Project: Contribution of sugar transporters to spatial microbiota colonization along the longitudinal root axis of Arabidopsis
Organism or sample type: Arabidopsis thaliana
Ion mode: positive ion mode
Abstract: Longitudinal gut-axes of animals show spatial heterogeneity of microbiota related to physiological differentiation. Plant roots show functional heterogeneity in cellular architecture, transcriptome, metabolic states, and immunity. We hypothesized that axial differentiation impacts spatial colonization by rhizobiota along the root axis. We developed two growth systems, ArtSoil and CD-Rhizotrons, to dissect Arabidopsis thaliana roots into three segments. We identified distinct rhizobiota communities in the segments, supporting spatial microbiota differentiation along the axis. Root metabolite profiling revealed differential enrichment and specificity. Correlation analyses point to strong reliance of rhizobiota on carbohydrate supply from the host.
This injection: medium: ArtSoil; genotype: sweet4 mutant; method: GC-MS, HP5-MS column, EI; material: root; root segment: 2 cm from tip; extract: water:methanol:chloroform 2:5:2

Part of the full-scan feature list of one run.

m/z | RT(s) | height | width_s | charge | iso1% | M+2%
206.1 | 1244 | 1.7e3 | 4 | - | - | -
402.9 | 1244 | 1.4e3 | 2 | 1 | 39 | -
503.1 | 1244 | 9.7e3 | 2 | 1 | 49 | -
341.0 | 1244 | 8.9e3 | 2 | 1 | 37 | 29
267.0 | 1244 | 6.0e3 | 2 | - | - | -
326.9 | 1244 | 5.2e3 | 2 | 1 | 26 | 27
415.0 | 1244 | 3.7e3 | 2 | 1 | 40 | -
325.0 | 1244 | 2.6e3 | 2 | 1 | 34 | -
339.0 | 1244 | 2.1e3 | 2 | 1 | 35 | -
279.0 | 1244 | 1.9e3 | 2 | - | - | -
268.0 | 1244 | 1.9e3 | 2 | - | - | -
398.9 | 1244 | 1.7e3 | 2 | - | - | -
489.1 | 1244 | 1.3e3 | 2 | 1 | 46 | -
505.1 | 1244 | 3.8e3 | 2 | 1 | 38 | 19
531.3 | 1245 | 1.4e3 | 2 | 1 | 31 | -
284.0 | 1251 | 1.3e3 | 2 | - | - | -
361.2 | 1251 | 5.1e3 | 2 | 1 | 39 | -
204.1 | 1251 | 8.6e3 | 2 | - | - | -
206.0 | 1251 | 1.4e3 | 3 | - | - | -
315.0 | 1256 | 2.6e3 | 2 | 1 | 26 | -
169.0 | 1256 | 5.0e3 | 2 | 1 | 19 | 15
196.0 | 1256 | 3.4e3 | 2 | - | - | -
268.0 | 1256 | 1.6e3 | 2 | - | - | -
361.2 | 1256 | 1.2e4 | 2 | 1 | 31 | 15
271.1 | 1256 | 2.9e3 | 2 | - | - | -
243.1 | 1256 | 2.8e3 | 2 | 1 | 26 | -
319.1 | 1256 | 1.6e3 | 2 | 1 | 35 | -
156.0 | 1259 | 2.5e3 | 2 | - | - | -
186.9 | 1259 | 1.3e3 | 2 | - | - | -
373.0 | 1259 | 1.5e3 | 2 | - | - | -
389.0 | 1259 | 1.5e3 | 2 | - | - | -
451.1 | 1259 | 3.2e3 | 2 | 1 | 39 | -
204.1 | 1263 | 5.5e3 | 2 | - | - | -
169.0 | 1263 | 3.4e3 | 2 | - | - | -
299.1 | 1263 | 3.0e3 | 2 | 1 | 26 | 22
197.0 | 1263 | 2.8e3 | 2 | 1 | 23 | -
315.0 | 1263 | 2.5e3 | 2 | - | - | -
295.1 | 1266 | 1.5e3 | 2 | - | - | -
221.0 | 1266 | 3.7e3 | 2 | 1 | 23 | -
153.9 | 1266 | 1.6e3 | 3 | - | - | -
